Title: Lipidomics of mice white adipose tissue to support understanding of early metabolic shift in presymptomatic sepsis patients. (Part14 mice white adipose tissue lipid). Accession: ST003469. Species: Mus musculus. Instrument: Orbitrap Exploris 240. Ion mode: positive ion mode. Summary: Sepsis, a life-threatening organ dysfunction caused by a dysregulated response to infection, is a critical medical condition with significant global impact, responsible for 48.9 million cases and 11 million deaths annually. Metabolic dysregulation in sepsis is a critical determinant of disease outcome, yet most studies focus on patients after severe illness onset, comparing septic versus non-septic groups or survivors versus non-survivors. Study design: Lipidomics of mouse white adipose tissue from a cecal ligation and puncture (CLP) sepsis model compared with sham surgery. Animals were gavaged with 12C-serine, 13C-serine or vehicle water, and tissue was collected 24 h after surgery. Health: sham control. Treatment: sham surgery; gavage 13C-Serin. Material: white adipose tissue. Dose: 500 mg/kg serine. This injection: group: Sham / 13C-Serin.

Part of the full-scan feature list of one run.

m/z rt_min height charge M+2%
764.677 14.75 5.5e6 1 21
743.559 14.75 4.2e6 1 19
1009.365 14.75 1.6e6 1 45
1008.363 14.75 1.4e6 - -
735.670 14.75 1.4e6 - -
663.533 14.76 3.1e6 1 12
779.618 14.76 2.8e6 1 -
607.566 14.76 2.6e6 1 -
341.305 14.76 1.4e6 1 -
625.577 14.76 7.8e5 1 -
715.547 14.76 7.3e5 1 -
1352.154 14.76 7.1e5 1 -
804.708 14.77 6.2e6 1 -
753.601 14.77 4.2e6 1 14
830.723 14.77 3.9e6 1 -
1272.128 14.77 2.6e6 1 40
769.575 14.77 2.2e6 1 -
684.650 14.77 1.3e6 1 -
795.590 14.77 1.3e6 1 -
794.722 14.77 1.1e6 1 -
738.659 14.77 8.9e5 1 -
670.634 14.77 7.9e5 1 -
798.661 14.78 6.2e6 1 -
790.692 14.78 4.5e6 1 -
854.724 14.78 3.5e6 1 -
803.617 14.78 2.0e6 1 -
766.635 14.78 1.2e6 1 -
819.591 14.78 1.1e6 1 -
696.686 14.78 1.0e6 1 -
841.710 14.78 9.2e5 - -
846.754 14.79 2.1e6 1 -
795.647 14.79 8.8e5 1 -
774.697 14.80 8.4e5 - -
1460.231 14.80 7.5e5 - -
758.703 14.80 6.8e5 1 -
718.634 14.81 2.6e6 1 -
872.770 14.81 2.1e6 1 23
821.663 14.81 8.9e5 1 -
816.708 14.82 3.6e6 1 -
638.645 14.82 2.2e6 1 11
694.671 14.82 9.0e5 1 -
680.654 14.82 7.3e5 1 -
1318.455 14.84 5.7e6 1 -
709.574 14.84 3.6e6 1 -
830.664 14.84 3.6e6 1 18
760.681 14.84 2.7e6 1 -
780.654 14.84 1.8e6 1 24
725.549 14.84 1.2e6 1 -
1304.423 14.84 1.2e6 1 85
529.498 14.84 1.1e6 1 -
546.524 14.84 1.1e6 1 -
1207.293 14.84 8.8e5 1 -
824.675 14.84 8.5e5 - -
821.606 14.85 6.3e6 1 23
828.707 14.85 4.8e6 1 -
716.619 14.85 4.4e6 1 -
1322.327 14.85 7.8e5 1 -
842.724 14.86 5.6e6 1 -
425.399 14.86 1.8e6 1 -
676.661 14.86 1.1e6 1 -
668.655 14.86 1.0e6 1 -
840.731 14.86 9.1e5 1 -
722.666 14.87 3.2e6 1 13
701.549 14.87 2.0e6 1 -
491.446 14.87 8.2e5 1 -
980.279 14.88 1.2e6 - -
981.279 14.88 1.2e6 1 64
684.614 14.88 7.4e5 1 -
672.627 14.89 5.9e6 1 13
632.634 14.89 4.0e6 1 14
723.734 14.89 3.7e6 1 14
760.719 14.89 8.7e5 1 -
709.717 14.89 7.9e5 1 -
833.807 14.89 7.3e5 1 -
970.858 14.89 7.2e5 1 -
688.601 14.89 6.8e5 - -
792.706 14.90 1.8e6 1 -
860.711 14.90 7.1e5 1 -
748.682 14.91 5.4e6 1 -
830.702 14.91 1.9e6 1 -
936.742 14.91 1.3e6 1 19
689.607 14.91 8.4e5 - -
734.665 14.92 5.2e6 1 -
727.564 14.92 4.7e6 1 19
654.604 14.92 7.3e5 1 -
1400.182 14.92 7.0e5 1 44
721.578 14.93 6.4e6 1 -
451.415 14.93 2.6e6 1 -
489.430 14.93 1.7e6 1 -
1308.217 14.93 9.6e5 1 -
477.394 14.93 9.2e5 1 -
747.666 14.93 8.7e5 - -
733.618 14.93 8.0e5 1 -
886.727 14.95 8.0e5 1 -
742.636 14.96 4.1e6 1 -
747.591 14.96 1.5e6 1 -
736.644 14.97 5.7e6 1 14
812.655 14.97 5.2e6 1 -
741.600 14.97 2.0e6 - -
836.690 14.97 8.5e5 1 30
762.660 14.98 3.8e6 1 -
730.635 14.98 2.8e6 1 -
826.692 14.98 2.2e6 1 -
573.524 14.98 1.7e6 1 -
767.616 14.98 1.3e6 1 -
1219.367 14.98 1.2e6 1 82
735.590 14.98 1.1e6 1 -
1218.366 14.98 9.7e5 - -
833.723 14.98 6.8e5 1 -
814.694 14.99 4.7e6 - -
737.606 14.99 2.9e6 1 14
806.667 14.99 2.6e6 1 -
842.723 14.99 2.6e6 1 -
791.617 14.99 2.2e6 1 -
819.649 14.99 1.4e6 1 16
870.754 14.99 1.3e6 1 -
757.652 14.99 9.3e5 - -
666.604 15.00 2.1e6 1 -
788.714 15.00 1.6e6 1 -
671.559 15.00 1.3e6 1 -
1014.790 15.01 7.9e5 1 25
775.700 15.01 7.6e5 - -
723.587 15.03 1.2e6 1 -
620.707 15.03 8.0e5 1 -
668.619 15.04 1.3e6 1 -
1083.384 15.04 1.0e6 1 60
652.660 15.05 6.3e6 1 11
768.651 15.05 1.8e6 1 -
674.643 15.05 1.7e6 1 -
725.749 15.05 9.4e5 1 -
1082.383 15.05 8.9e5 - -
773.610 15.05 7.1e5 - -
840.686 15.07 5.6e6 1 15
815.698 15.07 2.6e6 - -
1392.474 15.07 2.0e6 1 -
854.703 15.08 5.5e6 1 14
833.584 15.08 3.1e6 1 16
832.681 15.08 2.0e6 1 -
837.637 15.08 8.3e5 1 -
694.635 15.09 3.4e6 1 17
874.726 15.09 2.7e6 1 -
750.697 15.09 1.5e6 1 -
673.575 15.10 9.2e5 1 14
694.671 15.10 7.9e5 1 -
724.681 15.11 7.6e5 1 -
664.660 15.13 9.0e5 1 -
748.644 15.13 7.6e5 1 -
720.650 15.14 5.4e6 1 -
725.606 15.14 3.0e6 1 13
776.713 15.14 2.8e6 1 -
741.579 15.14 9.3e5 1 19
900.742 15.14 7.6e5 1 -
782.667 15.15 5.8e6 1 22
787.621 15.15 2.9e6 1 18
803.595 15.15 1.5e6 1 18
838.729 15.15 1.2e6 1 17
824.713 15.15 1.1e6 1 -
834.697 15.16 2.2e6 1 -
839.654 15.16 9.7e5 1 -
1054.297 15.16 8.4e5 - -
890.760 15.16 6.8e5 1 -
1055.298 15.17 1.0e6 1 58
792.708 15.18 5.4e6 1 17
778.690 15.18 5.2e6 1 14
771.590 15.18 4.5e6 1 20
711.590 15.19 3.5e6 1 -
746.665 15.19 1.8e6 1 -
727.564 15.19 1.1e6 1 -
858.754 15.19 9.3e5 1 22
751.622 15.19 7.7e5 - -
716.671 15.21 5.2e6 1 17
776.676 15.21 4.9e6 1 -
774.695 15.21 2.5e6 - -
832.739 15.21 2.0e6 1 26
802.691 15.21 2.0e6 1 -
781.632 15.21 1.7e6 - -
1054.820 15.21 1.4e6 1 25
818.723 15.21 1.1e6 - -
797.608 15.21 8.2e5 1 -
732.615 15.22 2.7e6 1 -
1467.007 15.22 2.0e6 1 47
680.619 15.22 7.1e5 1 -
794.666 15.23 1.1e6 1 -
813.637 15.24 5.6e6 1 -
829.611 15.24 2.6e6 1 25
836.712 15.24 2.1e6 1 -
850.729 15.24 2.0e6 1 -
864.745 15.24 1.7e6 1 -
828.707 15.26 3.3e6 1 26
833.664 15.26 1.4e6 1 -
849.638 15.26 8.1e5 1 26
1410.430 15.27 5.7e6 1 -
733.654 15.27 2.3e6 - -
744.652 15.27 2.1e6 1 -
1467.494 15.27 1.7e6 1 91
884.771 15.27 1.5e6 1 20
788.714 15.27 1.3e6 1 -
1466.493 15.27 1.2e6 - -
753.581 15.27 1.0e6 1 -
870.755 15.27 8.7e5 1 -
